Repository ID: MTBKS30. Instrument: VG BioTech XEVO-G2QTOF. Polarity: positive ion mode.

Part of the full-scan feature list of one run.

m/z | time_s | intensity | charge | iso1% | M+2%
90.503 | 505 | 2.2e2 | - | - | -
223.991 | 505 | 2.4e2 | - | - | -
251.200 | 505 | 1.5e2 | - | - | -
102.031 | 505 | 1.4e2 | - | - | -
158.959 | 505 | 4.1e2 | - | - | -
279.232 | 505 | 2.8e2 | - | - | -
94.045 | 505 | 1.9e2 | - | - | -
186.959 | 505 | 1.6e2 | - | - | -
227.204 | 506 | 1.3e2 | - | - | -
148.061 | 506 | 1.5e2 | - | - | -
190.960 | 506 | 1.5e2 | - | - | -
131.533 | 506 | 2.1e2 | - | - | -
141.981 | 506 | 1.9e2 | - | - | -
147.933 | 507 | 1.5e2 | - | - | -
149.935 | 507 | 1.3e2 | - | - | -
102.033 | 507 | 1.9e2 | - | - | -
213.184 | 507 | 1.4e2 | - | - | -
156.994 | 507 | 1.4e2 | - | - | -
381.080 | 508 | 1.5e2 | - | - | -
186.982 | 508 | 1.4e2 | - | - | -
342.291 | 508 | 1.3e2 | - | - | -
90.501 | 509 | 1.8e2 | - | - | -
89.506 | 509 | 1.2e2 | - | - | -
149.927 | 509 | 1.7e2 | - | - | -
449.100 | 509 | 1.2e2 | - | - | -
227.201 | 509 | 1.2e2 | - | - | -
130.044 | 509 | 1.3e2 | - | - | -
297.235 | 510 | 1.8e2 | - | - | -
186.986 | 510 | 1.4e2 | - | - | -
140.997 | 510 | 1.3e2 | - | - | -
141.985 | 510 | 1.2e2 | - | - | -
140.993 | 510 | 1.6e2 | - | - | -
113.019 | 510 | 2.6e2 | - | - | -
449.115 | 511 | 2.2e2 | - | - | -
158.956 | 511 | 1.9e2 | - | - | -
90.507 | 512 | 4.2e2 | - | - | -
112.518 | 512 | 2.0e2 | - | - | -
190.955 | 512 | 1.9e2 | - | - | -
181.122 | 512 | 1.3e2 | - | - | -
213.148 | 512 | 2.8e2 | - | - | -
186.984 | 512 | 2.4e2 | - | - | -
182.964 | 512 | 1.2e2 | - | - | -
186.958 | 512 | 1.2e2 | - | - | -
184.991 | 512 | 2.2e2 | - | - | -
342.309 | 512 | 1.1e2 | - | - | -
147.931 | 513 | 1.6e2 | - | - | -
131.533 | 513 | 1.2e2 | - | - | -
186.976 | 513 | 2.1e2 | - | - | -
158.968 | 513 | 1.3e2 | - | - | -
564.390 | 513 | 1.2e2 | - | - | -
110.020 | 513 | 2.7e2 | - | - | -
213.187 | 513 | 1.5e2 | - | - | -
158.004 | 513 | 1.3e2 | - | - | -
184.986 | 514 | 4.6e2 | - | - | -
160.096 | 514 | 1.4e2 | - | - | -
295.224 | 514 | 1.1e2 | - | - | -
186.981 | 515 | 1.8e2 | - | - | -
130.968 | 515 | 1.2e2 | - | - | -
112.519 | 515 | 2.6e2 | - | - | -
165.983 | 515 | 1.5e2 | - | - | -
188.958 | 515 | 2.4e2 | - | - | -
142.125 | 515 | 1.8e2 | - | - | -
224.164 | 515 | 1.5e2 | - | - | -
190.955 | 515 | 1.4e2 | - | - | -
158.963 | 516 | 2.8e2 | - | - | -
279.238 | 516 | 2.0e2 | - | - | -
91.503 | 516 | 1.8e2 | - | - | -
147.077 | 516 | 1.4e2 | - | - | -
113.015 | 516 | 2.3e2 | - | - | -
293.207 | 516 | 2.2e2 | - | - | -
648.222 | 516 | 1.8e2 | - | - | -
297.242 | 517 | 2.6e2 | - | - | -
156.988 | 517 | 1.9e2 | - | - | -
158.960 | 517 | 2.8e2 | - | - | -
186.986 | 517 | 1.6e2 | - | - | -
213.183 | 517 | 1.5e2 | - | - | -
182.987 | 517 | 1.2e2 | - | - | -
113.017 | 518 | 2.1e2 | - | - | -
251.141 | 518 | 1.9e2 | - | - | -
188.955 | 518 | 1.7e2 | - | - | -
149.931 | 518 | 1.5e2 | - | - | -
293.222 | 518 | 1.2e2 | - | - | -
335.198 | 518 | 2.6e2 | - | - | -
111.520 | 519 | 4.0e2 | - | - | -
110.020 | 519 | 3.5e2 | - | - | -
281.252 | 519 | 1.7e2 | - | - | -
297.247 | 520 | 2.7e2 | - | - | -
142.122 | 520 | 1.8e2 | - | - | -
141.984 | 520 | 1.6e2 | - | - | -
223.985 | 520 | 1.4e2 | - | - | -
90.511 | 520 | 1.3e2 | - | - | -
227.201 | 520 | 1.6e2 | - | - | -
148.058 | 520 | 1.4e2 | - | - | -
295.223 | 521 | 1.4e2 | - | - | -
195.992 | 521 | 1.4e2 | - | - | -
355.098 | 521 | 1.4e2 | - | - | -
297.238 | 521 | 2.1e2 | - | - | -
151.034 | 521 | 1.8e2 | - | - | -
223.990 | 522 | 2.1e2 | - | - | -
342.299 | 522 | 1.2e2 | - | - | -
111.522 | 522 | 4.3e2 | - | - | -
112.518 | 522 | 2.4e2 | - | - | -
94.045 | 522 | 2.1e2 | - | - | -
335.201 | 522 | 1.4e2 | - | - | -
99.514 | 522 | 1.3e2 | - | - | -
132.531 | 522 | 1.2e2 | - | - | -
110.022 | 523 | 2.2e2 | - | - | -
227.201 | 523 | 1.9e2 | - | - | -
131.534 | 523 | 2.4e2 | - | - | -
95.045 | 523 | 1.3e2 | - | - | -
156.988 | 524 | 1.5e2 | - | - | -
195.995 | 524 | 1.2e2 | - | - | -
90.506 | 524 | 4.5e2 | - | - | -
355.101 | 524 | 2.0e2 | - | - | -
353.215 | 524 | 1.6e2 | - | - | -
251.199 | 524 | 1.5e2 | - | - | -
174.957 | 524 | 1.5e2 | - | - | -
213.187 | 524 | 1.8e2 | - | - | -
140.998 | 524 | 1.5e2 | - | - | -
251.136 | 524 | 1.2e2 | - | - | -
139.991 | 525 | 2.4e2 | - | - | -
113.018 | 525 | 2.3e2 | - | - | -
94.043 | 525 | 1.3e2 | - | - | -
149.928 | 525 | 2.1e2 | - | - | -
190.958 | 525 | 1.5e2 | - | - | -
111.519 | 525 | 3.6e2 | - | - | -
91.503 | 525 | 2.0e2 | - | - | -
648.218 | 525 | 1.5e2 | - | - | -
281.250 | 525 | 2.3e2 | - | - | -
284.912 | 525 | 1.3e2 | - | - | -
148.062 | 525 | 1.3e2 | - | - | -
449.108 | 526 | 2.8e2 | - | - | -
224.165 | 526 | 1.5e2 | - | - | -
297.237 | 526 | 2.3e2 | - | - | -
190.954 | 526 | 1.5e2 | - | - | -
253.219 | 526 | 1.5e2 | - | - | -
156.994 | 526 | 1.4e2 | - | - | -
142.993 | 526 | 1.3e2 | - | - | -
139.988 | 527 | 2.4e2 | - | - | -
110.019 | 527 | 2.3e2 | - | - | -
153.127 | 527 | 1.6e2 | - | - | -
142.120 | 527 | 1.4e2 | - | - | -
297.244 | 527 | 2.9e2 | - | - | -
158.960 | 527 | 2.5e2 | - | - | -
415.275 | 527 | 1.5e2 | - | - | -
225.184 | 527 | 1.4e2 | - | - | -
165.980 | 527 | 1.2e2 | - | - | -
139.983 | 527 | 1.6e2 | - | - | -
112.519 | 527 | 2.7e2 | - | - | -
149.930 | 528 | 2.0e2 | - | - | -
335.201 | 528 | 1.3e2 | - | - | -
449.102 | 528 | 2.4e2 | - | - | -
171.145 | 528 | 2.2e2 | - | - | -
251.144 | 528 | 1.2e2 | - | - | -
141.987 | 528 | 1.2e2 | - | - | -
186.981 | 530 | 2.4e2 | - | - | -
182.959 | 530 | 1.6e2 | - | - | -
224.166 | 530 | 1.6e2 | - | - | -
355.100 | 531 | 2.1e2 | - | - | -
131.532 | 531 | 1.8e2 | - | - | -
297.237 | 531 | 1.7e2 | - | - | -
279.232 | 531 | 2.8e2 | - | - | -
94.043 | 531 | 1.8e2 | - | - | -
251.135 | 531 | 1.8e2 | - | - | -
148.058 | 531 | 1.5e2 | - | - | -
186.958 | 531 | 1.4e2 | - | - | -
223.989 | 531 | 1.2e2 | - | - | -
281.247 | 531 | 1.9e2 | - | - | -
149.927 | 531 | 1.5e2 | - | - | -
130.048 | 532 | 2.5e2 | - | - | -
112.521 | 532 | 1.6e2 | - | - | -
140.996 | 532 | 1.8e2 | - | - | -
171.149 | 532 | 1.6e2 | - | - | -
186.953 | 532 | 1.6e2 | - | - | -
141.983 | 532 | 1.6e2 | - | - | -
176.089 | 532 | 1.1e2 | - | - | -
139.987 | 532 | 3.7e2 | - | - | -
186.978 | 532 | 2.2e2 | - | - | -
158.956 | 532 | 1.5e2 | - | - | -
113.015 | 532 | 2.8e2 | - | - | -
353.209 | 532 | 2.0e2 | - | - | -
91.503 | 532 | 1.6e2 | - | - | -
251.140 | 533 | 1.4e2 | - | - | -
227.202 | 533 | 1.4e2 | - | - | -
165.983 | 533 | 1.2e2 | - | - | -
180.003 | 533 | 1.2e2 | - | - | -
163.038 | 533 | 4.7e2 | 1 | 14 | -
184.990 | 533 | 2.6e2 | - | - | -
90.501 | 533 | 1.9e2 | - | - | -
141.981 | 533 | 1.8e2 | - | - | -
190.961 | 533 | 1.4e2 | - | - | -
91.505 | 534 | 1.3e2 | - | - | -
147.930 | 534 | 2.0e2 | - | - | -
195.992 | 534 | 1.2e2 | - | - | -
190.955 | 535 | 1.9e2 | - | - | -
335.197 | 535 | 1.5e2 | - | - | -
158.961 | 535 | 3.2e2 | - | - | -
188.958 | 535 | 2.2e2 | - | - | -
153.128 | 535 | 1.9e2 | - | - | -
224.165 | 535 | 1.5e2 | - | - | -
102.034 | 535 | 1.5e2 | - | - | -
131.534 | 535 | 2.5e2 | - | - | -
101.071 | 535 | 1.3e2 | - | - | -
251.139 | 536 | 1.5e2 | - | - | -
355.099 | 536 | 1.3e2 | - | - | -
130.048 | 536 | 2.3e2 | - | - | -
188.953 | 536 | 1.3e2 | - | - | -
113.016 | 537 | 2.4e2 | - | - | -
148.060 | 537 | 1.9e2 | - | - | -
648.211 | 537 | 1.8e2 | - | - | -
342.302 | 537 | 1.5e2 | - | - | -
281.245 | 537 | 2.4e2 | - | - | -
223.986 | 537 | 2.0e2 | - | - | -
141.988 | 537 | 1.5e2 | - | - | -
449.115 | 537 | 2.7e2 | - | - | -
186.982 | 537 | 2.6e2 | - | - | -
165.981 | 537 | 1.2e2 | - | - | -
91.503 | 538 | 2.6e2 | - | - | -
142.123 | 538 | 2.1e2 | - | - | -
186.980 | 538 | 1.9e2 | - | - | -
151.035 | 538 | 1.7e2 | - | - | -
195.993 | 538 | 2.1e2 | - | - | -
131.530 | 538 | 1.6e2 | - | - | -
449.104 | 539 | 2.8e2 | - | - | -
188.958 | 539 | 2.4e2 | - | - | -
355.104 | 539 | 1.6e2 | - | - | -
94.046 | 540 | 3.1e2 | - | - | -
112.518 | 540 | 2.6e2 | - | - | -
284.911 | 540 | 1.9e2 | - | - | -
297.244 | 540 | 2.5e2 | - | - | -
281.250 | 541 | 2.4e2 | - | - | -
148.057 | 541 | 1.8e2 | - | - | -
90.504 | 541 | 3.5e2 | - | - | -
142.123 | 541 | 1.9e2 | - | - | -
163.039 | 541 | 4.6e2 | - | - | -
91.503 | 541 | 2.3e2 | - | - | -
190.956 | 542 | 2.5e2 | - | - | -
147.931 | 542 | 1.5e2 | - | - | -
281.248 | 542 | 1.6e2 | - | - | -
91.506 | 542 | 1.4e2 | - | - | -
223.990 | 543 | 1.6e2 | - | - | -
151.034 | 543 | 2.0e2 | - | - | -
94.043 | 543 | 1.6e2 | - | - | -
148.064 | 543 | 1.5e2 | - | - | -
199.166 | 543 | 1.2e2 | - | - | -
148.058 | 543 | 1.6e2 | - | - | -
255.235 | 543 | 1.8e2 | - | - | -
353.212 | 543 | 1.5e2 | - | - | -
165.982 | 543 | 1.3e2 | - | - | -
149.928 | 543 | 1.1e2 | - | - | -
139.987 | 544 | 4.1e2 | - | - | -
113.015 | 544 | 2.0e2 | - | - | -
456.682 | 544 | 1.4e2 | - | - | -
449.109 | 544 | 3.7e2 | - | - | -
279.235 | 544 | 2.7e2 | - | - | -
241.220 | 544 | 1.2e2 | - | - | -
171.150 | 544 | 1.2e2 | - | - | -
176.091 | 544 | 1.3e2 | - | - | -
213.187 | 545 | 1.2e2 | - | - | -
224.164 | 545 | 1.5e2 | - | - | -
297.242 | 545 | 2.5e2 | - | - | -
335.201 | 545 | 1.6e2 | - | - | -
148.064 | 545 | 2.6e2 | - | - | -
281.243 | 545 | 2.2e2 | - | - | -
141.981 | 545 | 1.8e2 | - | - | -
284.330 | 546 | 2.3e2 | - | - | -
478.292 | 546 | 2.1e2 | - | - | -
188.953 | 546 | 1.5e2 | - | - | -
99.511 | 546 | 1.2e2 | - | - | -
110.020 | 546 | 2.0e2 | - | - | -
132.530 | 546 | 1.2e2 | - | - | -
520.338 | 547 | 2.5e2 | - | - | -
91.500 | 547 | 2.4e2 | - | - | -
190.954 | 547 | 1.3e2 | - | - | -
449.104 | 547 | 3.2e2 | - | - | -
156.988 | 547 | 1.2e2 | - | - | -
165.983 | 547 | 1.2e2 | - | - | -
279.228 | 547 | 2.3e2 | - | - | -
113.014 | 547 | 1.6e2 | - | - | -
284.912 | 547 | 1.4e2 | - | - | -
140.997 | 547 | 1.4e2 | - | - | -
186.979 | 548 | 2.1e2 | - | - | -
158.961 | 548 | 2.7e2 | - | - | -
279.233 | 548 | 2.6e2 | - | - | -
148.060 | 548 | 1.8e2 | - | - | -
91.503 | 549 | 2.3e2 | - | - | -
281.245 | 549 | 2.2e2 | - | - | -
520.343 | 549 | 2.8e2 | - | - | -
147.930 | 549 | 1.9e2 | - | - | -
182.962 | 549 | 1.6e2 | - | - | -
163.042 | 551 | 2.9e2 | - | - | -
190.954 | 551 | 1.6e2 | - | - | -
255.232 | 551 | 1.6e2 | - | - | -
449.093 | 551 | 1.5e2 | - | - | -
648.205 | 551 | 1.4e2 | - | - | -
297.241 | 551 | 1.7e2 | - | - | -
91.499 | 551 | 1.5e2 | - | - | -
142.119 | 551 | 1.6e2 | - | - | -
200.200 | 551 | 1.4e2 | - | - | -
112.522 | 551 | 1.8e2 | - | - | -
148.059 | 552 | 2.1e2 | - | - | -
143.961 | 552 | 1.2e2 | - | - | -
353.261 | 552 | 2.2e2 | - | - | -
251.141 | 552 | 1.4e2 | - | - | -
227.199 | 552 | 1.2e2 | - | - | -
112.518 | 553 | 2.1e2 | - | - | -
449.112 | 553 | 2.7e2 | - | - | -
158.985 | 553 | 1.5e2 | - | - | -
140.994 | 553 | 1.8e2 | - | - | -
335.195 | 553 | 1.3e2 | - | - | -
130.046 | 554 | 2.2e2 | - | - | -
156.988 | 554 | 1.6e2 | - | - | -
114.016 | 554 | 1.4e2 | - | - | -
176.093 | 554 | 1.2e2 | - | - | -
94.045 | 554 | 2.8e2 | - | - | -
102.033 | 554 | 1.4e2 | - | - | -
151.032 | 554 | 1.1e2 | - | - | -
151.035 | 555 | 1.4e2 | - | - | -
297.243 | 555 | 1.6e2 | - | - | -
163.039 | 555 | 4.1e2 | - | - | -
130.050 | 555 | 3.4e2 | - | - | -
156.990 | 555 | 2.1e2 | - | - | -
112.521 | 555 | 2.0e2 | - | - | -
355.098 | 555 | 1.8e2 | - | - | -
186.979 | 555 | 2.9e2 | - | - | -
142.123 | 555 | 2.2e2 | - | - | -
140.999 | 555 | 1.2e2 | - | - | -
195.995 | 555 | 1.2e2 | - | - | -
255.237 | 555 | 1.3e2 | - | - | -
141.981 | 556 | 2.8e2 | - | - | -
147.929 | 556 | 2.0e2 | - | - | -
281.245 | 556 | 2.3e2 | - | - | -
165.986 | 556 | 1.2e2 | - | - | -
449.102 | 556 | 2.7e2 | - | - | -
131.532 | 556 | 2.0e2 | - | - | -
112.519 | 556 | 2.5e2 | - | - | -
153.127 | 556 | 1.7e2 | - | - | -
139.990 | 557 | 2.5e2 | - | - | -
110.019 | 557 | 2.0e2 | - | - | -
149.928 | 557 | 1.8e2 | - | - | -
91.508 | 557 | 1.3e2 | - | - | -
160.984 | 557 | 1.4e2 | - | - | -
188.954 | 557 | 1.5e2 | - | - | -
130.048 | 558 | 2.5e2 | - | - | -
148.062 | 558 | 2.1e2 | - | - | -
297.237 | 558 | 1.1e2 | - | - | -
156.987 | 558 | 1.4e2 | - | - | -
311.258 | 558 | 1.4e2 | - | - | -
279.238 | 558 | 1.3e2 | - | - | -
355.092 | 558 | 1.2e2 | - | - | -
160.093 | 558 | 1.2e2 | - | - | -
140.996 | 559 | 1.8e2 | - | - | -
112.516 | 559 | 3.2e2 | - | - | -
158.960 | 559 | 2.3e2 | - | - | -
188.957 | 559 | 1.7e2 | - | - | -
224.162 | 559 | 1.5e2 | - | - | -
94.544 | 559 | 1.3e2 | - | - | -
648.218 | 559 | 1.2e2 | - | - | -
143.958 | 559 | 1.3e2 | - | - | -
255.236 | 560 | 1.9e2 | - | - | -
91.504 | 560 | 1.8e2 | - | - | -
281.248 | 560 | 1.7e2 | - | - | -
131.533 | 561 | 2.4e2 | - | - | -
91.502 | 561 | 2.2e2 | - | - | -
81.518 | 561 | 1.3e2 | - | - | -
171.148 | 561 | 1.2e2 | - | - | -
113.015 | 561 | 3.9e2 | - | - | -
355.099 | 561 | 1.6e2 | - | - | -
326.380 | 562 | 1.4e2 | - | - | -
195.992 | 562 | 1.4e2 | - | - | -
112.519 | 563 | 2.9e2 | - | - | -
142.128 | 563 | 1.3e2 | - | - | -
151.038 | 563 | 1.2e2 | - | - | -
143.958 | 563 | 1.5e2 | - | - | -
297.243 | 563 | 1.4e2 | - | - | -
648.206 | 563 | 1.7e2 | - | - | -
148.058 | 563 | 1.2e2 | - | - | -
255.231 | 563 | 2.2e2 | - | - | -
149.931 | 563 | 2.1e2 | - | - | -
110.022 | 563 | 1.8e2 | - | - | -
381.077 | 563 | 1.4e2 | - | - | -
251.137 | 564 | 1.3e2 | - | - | -
94.045 | 564 | 2.4e2 | - | - | -
142.992 | 564 | 1.6e2 | - | - | -
141.985 | 564 | 1.4e2 | - | - | -
279.230 | 564 | 2.6e2 | - | - | -
102.034 | 564 | 1.3e2 | - | - | -
188.954 | 565 | 2.0e2 | - | - | -
449.100 | 565 | 1.9e2 | - | - | -
147.933 | 565 | 1.3e2 | - | - | -
335.191 | 565 | 1.3e2 | - | - | -
156.992 | 565 | 1.8e2 | - | - | -
182.960 | 565 | 1.8e2 | - | - | -
160.985 | 566 | 1.2e2 | - | - | -
158.966 | 566 | 1.3e2 | - | - | -
101.070 | 566 | 1.5e2 | - | - | -
190.959 | 566 | 1.9e2 | - | - | -
284.910 | 566 | 1.2e2 | - | - | -
148.062 | 567 | 1.8e2 | - | - | -
113.019 | 567 | 2.1e2 | - | - | -
